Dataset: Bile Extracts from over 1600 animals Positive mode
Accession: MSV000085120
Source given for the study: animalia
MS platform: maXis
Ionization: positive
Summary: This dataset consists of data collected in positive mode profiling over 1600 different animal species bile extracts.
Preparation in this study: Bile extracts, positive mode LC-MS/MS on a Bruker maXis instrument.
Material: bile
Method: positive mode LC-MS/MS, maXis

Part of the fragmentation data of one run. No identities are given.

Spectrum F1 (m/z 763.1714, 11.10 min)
[146.9830,353] | [164.0031,24] | [167.0592,55] | [184.0733,824] | [185.0772,39] | [225.0358,29] | [239.0995,25] | [241.0913,42] | [299.0576,62] | [300.0663,53] | [301.0597,67] | [355.0726,33] | [359.0158,27] | [360.0367,29] | [361.0238,35] | [416.0295,29] | [561.4363,51] | [561.4819,132] | [562.4949,37] | [583.4614,254] | [584.4714,64] | [621.4875,46] | [622.4883,31] | [623.5007,35] | [625.5129,34] | [707.4599,145] | [708.4422,38] | [763.1717,1000].

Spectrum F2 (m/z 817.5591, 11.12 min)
[146.9837,465] | [184.0746,717] | [599.5011,104] | [621.4811,395] | [622.4893,169] | [623.4858,51] | [633.4775,51] | [645.4811,137] | [646.4830,78] | [647.4994,344] | [648.5103,176] | [649.5031,47] | [745.4755,447] | [746.4811,168] | [747.4815,103] | [757.4874,56] | [769.4138,47] | [769.4834,134] | [770.4882,119] | [771.4942,347] | [772.5035,172] | [804.5516,1000] | [805.5583,450] | [806.5660,171] | [807.5704,72] | [808.5571,61] | [809.6040,47] | [817.5585,68].

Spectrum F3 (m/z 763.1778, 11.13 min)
[146.9817,371] | [164.9945,46] | [167.0559,59] | [184.0749,1000] | [185.0752,126] | [186.0739,33] | [240.0859,41] | [299.0648,86] | [300.0594,71] | [301.0327,32] | [301.0603,44] | [359.0254,33] | [360.0293,52] | [361.0277,50] | [415.0331,29] | [561.4646,82] | [561.4934,107] | [562.4967,39] | [583.3936,44] | [583.4670,257] | [584.4408,30] | [584.4859,32] | [621.4963,50] | [622.4863,57] | [623.5121,36] | [707.4550,108] | [708.4713,30] | [763.1821,677].

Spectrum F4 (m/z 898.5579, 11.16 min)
[146.9845,639] | [184.0729,131] | [298.1686,81] | [299.1584,71] | [339.2909,73] | [625.5218,93] | [626.5221,102] | [645.4821,366] | [646.5014,130] | [647.4985,762] | [648.3204,69] | [648.5094,435] | [649.5109,84] | [769.4684,239] | [770.4812,166] | [771.4966,709] | [772.5079,343] | [773.4311,72] | [773.5143,89] | [828.4147,78] | [828.4825,70] | [828.5543,328] | [829.5645,185] | [830.5660,1000] | [831.4141,73] | [831.4702,97] | [831.5556,581] | [832.5815,194].

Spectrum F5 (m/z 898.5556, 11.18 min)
[146.9850,823] | [147.9965,54] | [184.0746,176] | [185.0788,61] | [298.1595,231] | [339.2869,80] | [623.5038,71] | [625.5137,193] | [645.4818,246] | [646.4420,105] | [646.4915,150] | [647.4991,813] | [648.5076,354] | [649.5140,59] | [769.4729,302] | [770.4774,194] | [771.5043,718] | [772.5005,283] | [773.4573,56] | [773.5082,70] | [828.4672,69] | [828.5081,139] | [828.5635,340] | [829.4731,54] | [829.5631,186] | [830.5679,1000] | [831.5678,725] | [832.5651,116].

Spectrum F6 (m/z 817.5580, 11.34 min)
[146.9825,410] | [184.0741,999] | [599.5126,65] | [600.5022,66] | [621.4841,473] | [622.4932,283] | [623.4877,77] | [625.5333,63] | [635.5021,100] | [645.4587,85] | [645.4907,76] | [646.4781,89] | [647.4977,326] | [648.4988,165] | [745.4725,444] | [746.4787,199] | [757.4785,109] | [769.4741,127] | [770.4703,86] | [771.4925,382] | [772.4822,150] | [804.5518,1000] | [805.4680,115] | [805.5549,619] | [806.5628,200] | [807.5699,76] | [808.5914,129] | [817.5646,61].

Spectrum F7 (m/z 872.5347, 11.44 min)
[146.9832,513] | [164.9930,39] | [264.0588,60] | [313.2717,81] | [489.2346,36] | [599.5026,138] | [600.5002,80] | [601.4946,26] | [621.3306,34] | [621.4843,618] | [622.3525,23] | [622.4858,327] | [623.4996,78] | [745.3292,44] | [745.4762,523] | [746.4742,244] | [747.4790,70] | [804.3193,30] | [804.5492,1000] | [805.5540,398] | [806.5620,114] | [807.5455,27].

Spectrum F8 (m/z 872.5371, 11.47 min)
[146.9823,458] | [164.9899,31] | [184.0737,28] | [206.0550,26] | [264.0622,49] | [298.1641,24] | [313.2780,59] | [489.2263,35] | [599.5037,175] | [600.4501,28] | [600.5010,67] | [621.3542,56] | [621.4813,770] | [622.3385,24] | [622.4856,327] | [623.4256,28] | [623.4926,73] | [745.3414,44] | [745.4780,705] | [746.4796,304] | [747.4900,76] | [804.5496,1000] | [805.5568,450] | [806.4989,48] | [806.5538,155].

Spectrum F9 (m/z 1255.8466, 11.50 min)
[745.4997,51] | [746.4627,77] | [771.4854,135] | [772.4676,54] | [772.5034,67] | [778.5375,60] | [782.5648,121] | [804.3917,112] | [804.5451,926] | [805.3447,70] | [805.4222,63] | [805.5566,500] | [806.4728,58] | [806.5711,162] | [828.5087,130] | [828.5553,216] | [829.5453,256] | [830.3674,66] | [830.4824,215] | [830.5711,1000] | [831.5741,555] | [832.5443,127] | [832.5963,186] | [833.5814,70] | [872.5223,163] | [872.5670,87] | [898.5186,61] | [899.5556,58].

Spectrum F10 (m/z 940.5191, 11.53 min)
[95.0715,35] | [146.9810,265] | [313.2744,78] | [489.2252,38] | [500.3138,32] | [526.3668,32] | [599.4980,177] | [600.4828,38] | [600.5109,59] | [621.3417,52] | [621.4800,740] | [622.4023,45] | [622.4827,509] | [623.4424,37] | [623.5259,74] | [745.3424,59] | [745.4739,496] | [746.3656,39] | [746.4746,310] | [747.4580,73] | [748.5120,39] | [804.5500,1000] | [805.3668,39] | [805.5540,631] | [806.4865,46] | [806.5544,150] | [830.5682,33] | [873.4568,34].

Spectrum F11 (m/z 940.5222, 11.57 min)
[146.9814,506] | [147.9876,62] | [184.0735,62] | [203.1836,38] | [500.3058,30] | [599.4635,36] | [599.5056,81] | [600.4116,40] | [600.5089,79] | [601.4911,30] | [621.3909,111] | [621.4713,449] | [622.4843,195] | [623.4782,62] | [647.4756,48] | [745.1843,38] | [745.3141,50] | [745.4795,503] | [746.4807,190] | [747.4714,77] | [748.4951,43] | [804.2818,39] | [804.5459,1000] | [805.4348,97] | [805.5479,537] | [806.5272,79] | [831.5594,35] | [938.6318,38].

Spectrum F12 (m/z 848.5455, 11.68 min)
[107.0828,59] | [146.9854,1000] | [164.9881,86] | [184.0748,179] | [467.2464,72] | [573.4997,81] | [575.5037,133] | [595.4656,143] | [597.4246,153] | [597.4946,379] | [598.4179,105] | [598.5013,260] | [600.5065,64] | [605.5399,158] | [719.4507,177] | [720.4803,65] | [721.4698,322] | [721.4999,308] | [722.3879,107] | [722.4841,199] | [778.5373,230] | [779.4805,63] | [779.5559,210] | [780.5639,635] | [781.5614,432] | [782.5729,157] | [804.5683,60] | [846.5922,68].

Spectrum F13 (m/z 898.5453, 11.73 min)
[146.9830,815] | [184.0749,159] | [298.1596,121] | [339.2866,61] | [623.5060,62] | [625.4632,70] | [625.5195,150] | [626.5347,56] | [645.4232,75] | [645.4809,295] | [646.4835,95] | [647.4920,613] | [648.4929,300] | [649.4962,106] | [769.4090,65] | [769.4742,161] | [770.4614,95] | [771.3526,83] | [771.4108,155] | [771.4899,796] | [772.4979,250] | [773.5012,113] | [804.5392,76] | [828.5527,172] | [829.5555,144] | [830.5688,1000] | [831.5651,383] | [832.5666,176].

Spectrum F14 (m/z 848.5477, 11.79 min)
[146.9497,68] | [146.9840,890] | [184.0722,135] | [574.4996,47] | [575.4518,55] | [575.5093,234] | [576.4941,46] | [595.4876,44] | [596.4938,67] | [597.4868,463] | [598.4562,121] | [598.4910,126] | [599.5015,54] | [621.4805,48] | [647.5074,58] | [719.4774,78] | [720.4822,44] | [721.4751,302] | [722.4932,201] | [723.4819,99] | [778.5513,93] | [779.5457,94] | [780.3735,55] | [780.4310,73] | [780.5580,1000] | [781.4236,48] | [781.5481,333] | [782.5669,149].

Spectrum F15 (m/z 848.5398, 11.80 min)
[146.9832,912] | [164.9932,76] | [184.0756,50] | [467.2505,61] | [575.4956,244] | [576.5054,88] | [595.4662,167] | [596.4841,68] | [597.3801,59] | [597.4781,379] | [598.4952,334] | [599.4901,86] | [719.4620,100] | [720.4427,63] | [721.4829,500] | [722.4716,204] | [723.4937,99] | [745.4937,39] | [778.5070,90] | [778.5396,84] | [779.4933,55] | [779.5300,85] | [780.5532,1000] | [781.5524,435] | [782.5623,168] | [783.5645,39] | [785.4647,46] | [830.5652,66].

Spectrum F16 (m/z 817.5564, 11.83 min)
[146.9851,216] | [184.0733,1000] | [185.0749,79] | [599.4976,54] | [621.4706,224] | [622.4670,69] | [625.5137,53] | [633.4897,54] | [635.5099,64] | [645.4863,93] | [647.4911,183] | [648.5000,135] | [745.4727,264] | [746.3812,53] | [746.4203,52] | [746.4775,100] | [754.5312,65] | [757.4825,60] | [759.4905,92] | [760.4910,58] | [769.4874,85] | [771.4937,270] | [772.4951,96] | [804.5434,614] | [805.5535,253] | [806.5503,84] | [808.5624,90] | [817.5671,100].

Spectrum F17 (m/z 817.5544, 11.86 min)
[146.9781,266] | [184.0746,1000] | [599.5005,75] | [600.4998,61] | [621.4854,245] | [622.4861,102] | [633.4846,44] | [635.4962,126] | [645.4664,98] | [647.4945,332] | [648.4927,116] | [745.4745,412] | [746.4733,104] | [754.5397,60] | [759.4847,158] | [760.5016,85] | [769.4622,58] | [770.5046,45] | [771.4316,86] | [771.5028,202] | [772.4099,44] | [772.4969,91] | [804.4383,43] | [804.5400,515] | [805.5600,313] | [806.5660,86] | [808.5441,43] | [808.5983,62].

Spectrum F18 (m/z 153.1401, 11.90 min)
[97.0910,40] | [98.0827,38] | [111.0916,46] | [125.1120,104] | [153.1385,1000].

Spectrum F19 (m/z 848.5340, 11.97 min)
[146.9829,908] | [147.9863,42] | [184.0757,49] | [188.0081,41] | [575.4941,286] | [576.5017,133] | [577.4823,44] | [595.4596,102] | [596.4672,33] | [597.3286,47] | [597.3748,56] | [597.4777,654] | [598.4818,213] | [599.4769,76] | [621.4771,32] | [661.5341,45] | [719.4649,49] | [721.3489,62] | [721.4770,633] | [722.4825,318] | [723.4905,82] | [778.5423,58] | [779.5416,86] | [780.3651,38] | [780.5503,1000] | [781.5552,452] | [782.5554,225] | [783.5544,63].

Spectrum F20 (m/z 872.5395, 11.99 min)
[98.1041,24] | [146.9833,700] | [184.0779,63] | [298.1210,31] | [298.1598,127] | [313.2722,98] | [465.2344,24] | [489.2357,38] | [599.4996,146] | [600.4987,94] | [621.2206,24] | [621.3650,42] | [621.4841,890] | [622.4904,392] | [623.4985,72] | [745.3275,36] | [745.4767,561] | [746.3736,29] | [746.4743,247] | [747.4169,30] | [747.4868,80] | [748.5043,27] | [804.3564,28] | [804.5458,1000] | [805.5528,473] | [806.4554,29] | [806.5516,166] | [807.5549,38].

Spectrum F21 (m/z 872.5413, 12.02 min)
[109.1013,37] | [146.9838,714] | [164.9976,54] | [184.0768,59] | [264.0692,40] | [298.1194,28] | [298.1584,123] | [313.2701,63] | [441.2475,39] | [599.4243,58] | [599.4989,181] | [600.4935,37] | [601.5272,62] | [621.2753,41] | [621.3286,28] | [621.4834,855] | [622.3862,33] | [622.4878,325] | [623.4954,92] | [745.4759,641] | [746.4783,255] | [747.4850,104] | [804.2919,34] | [804.3798,40] | [804.5521,1000] | [805.3686,44] | [805.5558,426] | [806.5670,117].

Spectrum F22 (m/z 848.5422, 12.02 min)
[109.9334,38] | [146.9834,940] | [164.9910,36] | [184.0750,98] | [465.2366,65] | [573.4898,35] | [575.5018,242] | [576.4444,41] | [576.4986,77] | [577.5355,37] | [595.4163,29] | [595.4472,47] | [597.3468,31] | [597.4846,615] | [598.4837,243] | [599.5053,37] | [719.4490,35] | [721.4732,542] | [722.3986,37] | [722.4813,247] | [723.4752,65] | [778.5240,34] | [778.5582,44] | [779.5494,55] | [780.4232,90] | [780.5511,1000] | [781.5537,369] | [782.5536,109].

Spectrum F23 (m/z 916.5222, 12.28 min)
[146.9828,390] | [164.9941,32] | [226.9525,35] | [575.3907,23] | [575.4988,109] | [576.4990,30] | [597.4807,354] | [598.4861,129] | [599.4938,29] | [721.3732,39] | [721.4747,393] | [722.4744,202] | [723.4761,39] | [778.5346,23] | [780.5479,1000] | [781.5523,475] | [782.5505,116] | [783.5603,27].

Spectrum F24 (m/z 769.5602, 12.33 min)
[146.9825,79] | [184.0739,1000] | [185.0779,61] | [198.0910,25] | [597.4818,71] | [598.4826,27] | [721.4775,97] | [722.4835,46] | [758.5687,134] | [759.5738,58].

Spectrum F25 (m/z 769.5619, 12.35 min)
[146.9832,86] | [184.0741,1000] | [185.0774,56] | [198.0905,37] | [575.4996,23] | [597.4851,70] | [721.4782,87] | [722.4722,33] | [758.5715,125] | [759.5706,69].

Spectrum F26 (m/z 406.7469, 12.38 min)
[125.0008,162] | [157.0153,48] | [163.0167,391] | [174.9936,91] | [181.0280,146] | [184.0755,317] | [185.0118,92] | [187.0067,48] | [189.0075,226] | [190.9982,69] | [203.0205,90] | [225.0424,63] | [227.0455,44] | [241.0578,66] | [255.0708,61] | [256.0040,48] | [327.1588,46] | [331.1331,101] | [333.1525,263] | [334.1620,72] | [335.1670,1000] | [336.1651,151] | [337.1599,87] | [347.1862,73] | [351.1602,154] | [352.1677,46] | [353.1763,149] | [376.1889,43].

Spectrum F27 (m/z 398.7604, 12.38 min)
[125.0033,46] | [163.0182,101] | [181.0263,42] | [184.0776,76] | [216.9818,45] | [283.2599,26] | [313.2015,53] | [319.1911,172] | [320.1973,40] | [331.2140,93] | [335.1881,22] | [337.2043,1000] | [338.2071,222] | [339.2160,50] | [355.2152,161] | [360.1873,22] | [360.2213,55].

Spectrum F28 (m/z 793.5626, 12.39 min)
[146.9823,188] | [162.9581,33] | [184.0737,1000] | [185.0766,51] | [478.3283,69] | [502.3280,121] | [503.3338,44] | [504.3365,45] | [575.5024,37] | [597.4840,119] | [598.4886,50] | [599.4928,25] | [621.4892,69] | [622.4932,37] | [623.5031,50] | [647.5018,30] | [721.4766,112] | [722.4854,53] | [737.4449,42] | [745.4811,71] | [746.4842,39] | [747.4839,59] | [748.4988,30] | [758.5682,64] | [780.5541,337] | [781.5560,175] | [782.5681,44] | [783.5845,27].

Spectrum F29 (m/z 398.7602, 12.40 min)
[125.0012,49] | [163.0162,95] | [181.0280,38] | [184.0742,56] | [216.9778,24] | [313.2055,38] | [319.1911,146] | [320.1943,25] | [331.2139,122] | [337.2028,1000] | [338.2069,175] | [339.2111,55] | [355.2130,150] | [356.2162,25] | [360.2224,49].

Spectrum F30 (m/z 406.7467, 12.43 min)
[125.0008,98] | [163.0170,270] | [181.0271,100] | [184.0740,168] | [189.0065,52] | [203.0259,27] | [240.1027,38] | [243.0657,29] | [255.0680,74] | [256.0042,41] | [283.1126,30] | [325.1458,25] | [327.1604,66] | [329.1796,43] | [331.1347,67] | [332.1416,28] | [333.1524,255] | [334.1578,68] | [335.1657,1000] | [336.1679,180] | [337.1777,48] | [347.1845,65] | [349.1540,26] | [351.1616,136] | [352.1625,34] | [353.1766,172] | [354.1820,41] | [376.1921,32].

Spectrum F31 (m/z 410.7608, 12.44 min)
[95.0907,43] | [125.0024,198] | [163.0166,277] | [181.0266,106] | [184.0742,307] | [189.0052,77] | [191.0046,54] | [198.9685,47] | [203.0104,51] | [216.9790,93] | [317.1834,59] | [319.1947,155] | [321.2291,109] | [322.2376,44] | [335.1700,95] | [336.1705,54] | [337.2052,1000] | [338.2055,212] | [339.2198,258] | [340.2198,82] | [343.1937,803] | [344.1953,153] | [355.2146,133] | [357.2292,103] | [358.2290,41] | [360.2070,62] | [361.2060,427] | [362.2048,95].

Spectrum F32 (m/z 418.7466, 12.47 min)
[125.0012,278] | [163.0165,644] | [175.0225,77] | [181.0280,250] | [184.0743,372] | [189.0391,63] | [227.0485,71] | [229.0632,54] | [237.0043,53] | [241.0661,94] | [255.0740,79] | [256.0043,100] | [266.9576,98] | [267.0750,54] | [319.2024,60] | [331.1325,111] | [333.1505,448] | [335.1646,1000] | [336.1634,213] | [337.1973,265] | [351.1575,125] | [352.1729,54] | [353.1809,300] | [354.1909,69] | [355.1887,325] | [357.1469,111] | [359.1680,530] | [360.1719,146].

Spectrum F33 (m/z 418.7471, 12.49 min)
[95.0911,82] | [125.0028,403] | [163.0157,464] | [178.9885,69] | [181.0299,251] | [184.0717,363] | [203.0538,70] | [214.9418,69] | [215.0464,89] | [227.0259,68] | [240.0977,138] | [256.0080,110] | [266.9590,155] | [274.0136,109] | [329.1299,80] | [331.1291,144] | [333.0821,77] | [333.1507,380] | [334.1469,93] | [335.1642,847] | [336.1655,234] | [337.1885,214] | [351.1615,225] | [353.1718,267] | [355.1907,225] | [357.1551,131] | [359.1660,1000] | [360.1738,307].

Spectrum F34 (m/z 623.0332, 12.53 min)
[125.9962,49] | [289.9449,55] | [290.9252,45] | [291.9394,52] | [292.9250,53] | [301.1422,130] | [311.9518,40] | [329.9571,61] | [331.9552,151] | [333.9454,50] | [351.9609,54] | [352.9440,40] | [353.9539,54] | [373.9641,42] | [393.9691,272] | [413.9241,42] | [413.9759,135] | [415.9763,145] | [416.9566,54] | [455.9867,180] | [457.9846,60] | [475.9964,228] | [477.9882,396] | [540.0038,993] | [541.0051,116] | [558.0150,348] | [559.0166,38] | [623.0309,1000].

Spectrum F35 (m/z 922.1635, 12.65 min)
[301.1401,1000] | [302.1434,195] | [319.1460,22] | [644.0201,55].

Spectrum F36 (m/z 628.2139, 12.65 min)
[301.0473,30] | [301.1403,1000] | [302.1438,225] | [303.1478,29] | [349.0589,104] | [350.0635,20].

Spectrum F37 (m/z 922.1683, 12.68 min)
[301.0687,43] | [301.1392,1000] | [302.1429,131] | [644.0152,32].

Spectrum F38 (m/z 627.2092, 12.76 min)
[301.1400,1000] | [302.1430,179] | [342.1631,20] | [349.0593,135] | [350.0648,40] | [624.0275,54].

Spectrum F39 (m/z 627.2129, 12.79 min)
[301.1408,1000] | [302.1418,141] | [303.1483,35] | [349.0575,149] | [350.0620,29] | [624.0383,68].

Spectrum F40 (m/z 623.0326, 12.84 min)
[204.9735,40] | [269.9391,53] | [287.9474,52] | [289.9434,97] | [290.9287,44] | [301.1407,151] | [309.9516,45] | [327.0790,84] | [329.9635,41] | [331.9508,117] | [333.9516,54] | [349.9691,42] | [351.9575,102] | [352.9412,48] | [353.9559,45] | [393.9701,282] | [395.9678,44] | [413.9729,153] | [415.9711,144] | [455.9882,206] | [457.9832,53] | [475.9924,261] | [477.9900,412] | [478.9899,45] | [540.0050,1000] | [541.0068,116] | [558.0153,366] | [623.0307,942].

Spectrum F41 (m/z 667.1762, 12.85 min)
[149.0356,113] | [167.0563,452] | [168.0634,63] | [225.0421,316] | [239.0831,377] | [240.0908,134] | [285.0087,373] | [299.0629,229] | [301.1341,174] | [303.0279,138] | [327.0771,350] | [341.0159,116] | [342.9967,223] | [345.9888,109] | [349.0557,82] | [355.0721,176] | [356.0743,116] | [357.0725,108] | [359.0286,1000] | [360.0305,351] | [361.0270,170] | [418.9547,75] | [418.9981,93] | [429.0731,133] | [475.9961,79] | [621.9755,198] | [622.0251,410] | [623.0396,70].

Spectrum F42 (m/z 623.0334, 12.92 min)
[269.9374,42] | [287.9467,45] | [289.9427,75] | [291.9368,38] | [301.1403,125] | [327.0770,110] | [329.9594,36] | [331.9525,116] | [333.9462,54] | [351.9583,100] | [353.9552,46] | [373.9639,44] | [393.9715,249] | [395.9658,45] | [413.9763,175] | [415.9735,138] | [416.9586,37] | [455.9845,179] | [457.9803,62] | [475.9932,226] | [477.9907,399] | [478.9919,50] | [494.0074,39] | [540.0060,1000] | [541.0082,136] | [558.0165,312] | [559.0168,38] | [623.0313,787].

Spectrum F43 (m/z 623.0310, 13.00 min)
[125.9934,49] | [247.9299,40] | [269.9373,39] | [289.9424,88] | [291.9418,51] | [301.1393,136] | [311.9517,41] | [327.0791,105] | [329.9638,45] | [331.9558,129] | [333.9474,42] | [351.9603,118] | [353.9506,53] | [373.9656,51] | [393.9697,244] | [395.9646,67] | [413.9777,170] | [415.9731,148] | [455.9839,195] | [457.9807,75] | [475.9945,209] | [477.9908,411] | [478.9848,70] | [540.0056,986] | [541.0061,125] | [558.0170,340] | [559.0187,51] | [623.0322,1000].

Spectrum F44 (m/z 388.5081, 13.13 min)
[144.9674,51] | [149.0326,52] | [201.1613,41] | [233.0390,87] | [251.0575,47] | [253.0770,66] | [301.1396,95] | [302.1419,56] | [327.0773,1000] | [328.0764,285] | [329.0802,60] | [349.0558,152].

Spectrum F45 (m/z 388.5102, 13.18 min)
[110.0599,40] | [131.9809,45] | [181.0787,37] | [185.0139,39] | [233.0014,39] | [233.0321,127] | [265.1106,51] | [286.9994,62] | [301.1070,50] | [301.1412,98] | [324.8338,49] | [327.0779,1000] | [327.9124,40] | [328.0773,253] | [329.0849,57] | [349.0338,45] | [349.0671,51].

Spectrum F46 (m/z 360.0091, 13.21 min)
[105.0410,34] | [264.8081,34] | [271.0837,57] | [297.0630,65] | [301.0808,104] | [301.1398,1000] | [302.1438,144] | [327.0900,34] | [337.9523,38].

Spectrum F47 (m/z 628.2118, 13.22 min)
[245.0765,24] | [301.0497,29] | [301.1410,1000] | [302.1225,106] | [302.1521,164] | [303.1548,33] | [349.0604,161] | [350.0621,37] | [625.0426,27].

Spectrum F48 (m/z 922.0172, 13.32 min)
[301.1399,1000] | [302.1443,174] | [644.0054,71] | [922.0189,283].

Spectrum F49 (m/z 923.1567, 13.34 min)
[301.1399,1000] | [302.1444,256] | [644.0060,26] | [645.0117,24] | [789.9974,25].

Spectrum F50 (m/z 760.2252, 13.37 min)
[167.0278,79] | [167.0565,530] | [168.0599,80] | [184.0742,1000] | [225.0427,284] | [239.0953,412] | [240.0943,169] | [281.0503,161] | [299.0624,881] | [300.0589,365] | [301.0567,121] | [342.9999,81] | [355.0375,108] | [355.0702,195] | [356.0731,117] | [357.0650,146] | [359.0256,583] | [360.0304,178] | [361.0199,248] | [415.0042,114] | [415.0461,272] | [416.0475,110] | [417.0311,108] | [429.0868,238] | [430.0658,90] | [503.0992,287] | [504.0968,108] | [739.9682,88].

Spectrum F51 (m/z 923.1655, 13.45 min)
[301.0458,22] | [301.1393,1000] | [302.1482,199] | [303.1554,45] | [304.1604,22] | [342.1615,39] | [622.0389,21] | [644.0166,51] | [645.0234,32] | [789.9735,22].
